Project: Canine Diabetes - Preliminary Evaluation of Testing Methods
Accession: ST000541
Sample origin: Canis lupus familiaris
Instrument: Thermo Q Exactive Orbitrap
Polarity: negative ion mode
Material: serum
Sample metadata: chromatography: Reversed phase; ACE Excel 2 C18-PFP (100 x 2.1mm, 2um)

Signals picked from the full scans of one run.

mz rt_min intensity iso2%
118.0161 0.05 6.9e6 -
136.0266 0.05 1.9e6 -
117.0208 0.05 1.6e6 -
131.0364 0.05 9.5e5 -
108.0315 0.05 8.5e5 -
112.0153 0.05 8.3e5 -
163.9083 0.05 1.1e6 -
165.9060 0.05 7.9e5 -
112.9856 0.06 1.3e7 -
106.0410 0.06 4.7e6 -
180.8997 0.06 1.5e6 -
134.8947 0.06 9.3e5 -
174.8871 0.06 8.0e5 -
163.8976 0.06 7.2e5 -
82.9537 0.06 7.2e5 -
116.9286 0.06 1.2e7 -
144.9235 0.06 2.5e6 -
100.9334 0.06 1.9e6 -
180.9731 0.06 1.6e6 -
117.9287 0.06 1.4e6 -
248.9605 0.06 1.2e6 -
173.9262 0.06 9.7e5 -
184.9159 0.06 8.8e5 -
129.9365 0.06 7.5e5 -
190.9284 0.07 4.5e6 13
146.9387 0.07 2.5e6 -
134.8655 0.07 1.0e6 -
258.9157 0.07 9.1e5 -
83.0247 0.07 2.3e6 -
187.9288 0.07 9.8e5 -
88.0037 0.07 1.5e6 -
160.8420 0.10 7.3e5 92
100.0037 0.14 1.1e6 -
85.0039 0.19 1.1e6 -
88.9876 0.52 4.5e7 -
116.9829 0.52 3.8e6 -
220.9394 0.53 1.0e6 -
91.0032 0.59 6.8e6 -
170.8333 0.60 1.6e6 72
218.9458 0.60 1.4e6 -
168.8362 0.60 1.1e6 -
306.9254 0.60 2.2e6 2
262.9356 0.60 1.0e6 -
158.9785 0.60 9.0e5 15
146.9612 0.60 8.3e5 -
174.9560 0.61 6.0e6 -
242.9433 0.62 1.4e6 2
200.9653 0.62 6.7e6 2
156.9754 0.62 4.2e6 -
110.9699 0.62 2.3e6 -
312.9427 0.62 1.7e6 -
378.9183 0.62 8.4e5 11
310.9312 0.62 8.3e5 -
424.9200 0.62 1.0e6 4
224.9629 0.62 8.1e5 -
446.9044 0.62 7.8e5 -
290.9347 0.62 7.0e5 7
246.9448 0.63 2.3e6 -
314.9324 0.63 2.4e6 -
382.9198 0.63 9.8e5 -
450.9073 0.63 8.8e5 -
518.8945 0.63 8.3e5 -
586.8816 0.63 7.0e5 -
860.8480 0.64 1.5e6 -
758.8669 0.64 1.0e6 -
928.8355 0.64 9.7e5 -
656.8853 0.65 3.8e6 4
724.8728 0.65 3.4e6 3
792.8603 0.65 2.5e6 3
826.8548 0.65 8.3e5 -
316.9477 0.65 2.1e7 2
384.9353 0.65 1.3e7 3
452.9228 0.65 1.1e7 3
520.9100 0.65 7.9e6 4
588.8976 0.65 6.3e6 4
458.8795 0.65 1.1e6 -
526.8662 0.65 1.0e6 -
690.8791 0.65 9.0e5 -
594.8539 0.65 8.4e5 -
730.8290 0.65 7.3e5 -
112.9856 0.65 6.3e7 1
248.9604 0.65 2.6e7 2
180.9730 0.65 1.4e7 1
96.9598 0.65 3.0e6 -
254.9168 0.65 2.4e6 -
164.9475 0.65 1.9e6 -
186.9294 0.65 1.8e6 -
322.9045 0.65 1.7e6 -
390.8918 0.65 1.4e6 -
662.8412 0.65 8.0e5 -
646.8565 0.66 1.1e6 -
714.8444 0.66 8.5e5 -
374.9066 0.66 5.0e6 34
442.8944 0.66 3.8e6 -
510.8818 0.66 2.7e6 -
578.8692 0.66 1.8e6 -
444.8914 0.66 1.3e6 -
568.8405 0.66 1.2e6 -
512.8790 0.66 9.3e5 -
636.8284 0.66 8.7e5 -
